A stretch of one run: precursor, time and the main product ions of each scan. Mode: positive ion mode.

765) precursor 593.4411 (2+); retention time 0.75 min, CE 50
943.3860; 60 | 852.2540; 60 | 388.6206; 59 | 228.4321; 83 | 201.6223; 53 | 133.0859; 100

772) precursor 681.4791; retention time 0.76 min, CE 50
561.7949; 26 | 552.3351; 37 | 134.0600; 27 | 133.0856; 38 | 89.0598; 100 | 87.0441; 34

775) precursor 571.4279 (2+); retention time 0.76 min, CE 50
1024.1229; 96 | 372.7707; 85 | 331.0851; 100 | 141.7795; 95 | 141.2479; 86 | 123.0674; 75

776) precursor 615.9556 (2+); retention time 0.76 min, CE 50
1036.7391; 10 | 557.1635; 100 | 531.5962; 10 | 498.1511; 77 | 497.1433; 38 | 399.0592; 8 |
375.3433; 9 | 185.8377; 10 | 133.0858; 13 | 131.1069; 10

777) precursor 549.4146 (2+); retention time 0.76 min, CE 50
708.6147; 85 | 661.7498; 100 | 134.5485; 92 | 115.0073; 78

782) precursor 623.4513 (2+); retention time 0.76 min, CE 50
322.5062; 95 | 147.6282; 99 | 142.4481; 100 | 133.3218; 89

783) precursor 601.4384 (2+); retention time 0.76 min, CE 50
975.2241; 100 | 709.5682; 88 | 392.6123; 88 | 272.8924; 86 | 168.3986; 75 | 133.0864; 87

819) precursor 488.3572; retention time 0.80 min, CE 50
119.0854; 23 | 74.0963; 100 | 57.0698; 9

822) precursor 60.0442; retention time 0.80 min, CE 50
60.0443; 100 | 43.0178; 36

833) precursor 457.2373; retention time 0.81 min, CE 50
387.4084; 42 | 286.6402; 38 | 153.8893; 33 | 119.0858; 100 | 57.8637; 35

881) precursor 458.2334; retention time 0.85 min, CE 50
436.1355; 18 | 404.1928; 21 | 190.9757; 19 | 119.0856; 100 | 64.0530; 19

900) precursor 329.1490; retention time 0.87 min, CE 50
329.1517; 55 | 297.1244; 48 | 269.1295; 25 | 255.1130; 100 | 227.1180; 27 | 227.0827; 26 |
148.0754; 25 | 94.9400; 23

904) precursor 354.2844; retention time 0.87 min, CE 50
228.7673; 41 | 197.3327; 51 | 171.7101; 38 | 74.6859; 46 | 59.0491; 100

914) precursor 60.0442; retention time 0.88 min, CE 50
60.0443; 100 | 43.0178; 37

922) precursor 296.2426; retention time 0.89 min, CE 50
140.5988; 25 | 131.7997; 25 | 64.6361; 25 | 59.0492; 100

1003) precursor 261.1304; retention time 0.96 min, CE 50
261.1283; 100 | 192.4434; 15 | 164.1761; 14 | 158.0602; 21 | 66.5871; 14

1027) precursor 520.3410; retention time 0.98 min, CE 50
346.0833; 31 | 295.0201; 29 | 202.0463; 28 | 184.0737; 100 | 104.1071; 100 | 86.0962; 50 |
85.1162; 26 | 83.9592; 30

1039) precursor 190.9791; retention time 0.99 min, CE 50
123.0049; 36 | 105.9632; 100 | 104.0784; 37 | 79.8820; 31

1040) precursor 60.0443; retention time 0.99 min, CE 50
60.0443; 100 | 43.0178; 35 | 42.0338; 2

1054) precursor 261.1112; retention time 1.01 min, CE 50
216.9418; 92 | 102.3416; 89 | 75.8613; 100 | 55.9126; 94

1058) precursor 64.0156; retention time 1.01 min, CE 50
54.2539; 95 | 47.4012; 90 | 40.7053; 100

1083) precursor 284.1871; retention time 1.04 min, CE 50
151.1148; 91 | 86.8899; 80 | 58.6520; 100 | 51.8735; 94 | 50.9044; 88

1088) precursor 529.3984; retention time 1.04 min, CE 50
227.1442; 28 | 221.1945; 31 | 184.0731; 100 | 105.9603; 26 | 104.1073; 57 | 90.9030; 28 |
86.0965; 54 | 60.0805; 29

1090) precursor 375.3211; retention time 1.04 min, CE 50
297.8678; 93 | 193.5243; 87 | 109.6849; 89 | 57.5722; 100

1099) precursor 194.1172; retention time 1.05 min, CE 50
194.1171; 60 | 135.0441; 100 | 107.0492; 22 | 69.9436; 8 | 58.0651; 33

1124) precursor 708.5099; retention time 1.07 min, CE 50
685.2718; 15 | 607.3928; 48 | 551.3248; 89 | 532.6000; 14 | 495.2658; 100 | 439.2030; 40 |
383.1413; 61 | 327.1218; 14 | 327.0768; 73

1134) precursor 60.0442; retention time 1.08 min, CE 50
60.0443; 100 | 43.0178; 38 | 42.0338; 2

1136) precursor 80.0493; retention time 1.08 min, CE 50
80.0494; 100 | 65.0013; 6

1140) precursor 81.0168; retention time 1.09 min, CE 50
81.0169; 100 | 65.9936; 18 | 63.0064; 15 | 51.0462; 6

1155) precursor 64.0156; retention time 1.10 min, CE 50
52.9843; 87 | 43.1212; 91 | 42.5039; 100 | 40.5960; 80

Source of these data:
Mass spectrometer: Thermo Orbitrap Exploris 240
This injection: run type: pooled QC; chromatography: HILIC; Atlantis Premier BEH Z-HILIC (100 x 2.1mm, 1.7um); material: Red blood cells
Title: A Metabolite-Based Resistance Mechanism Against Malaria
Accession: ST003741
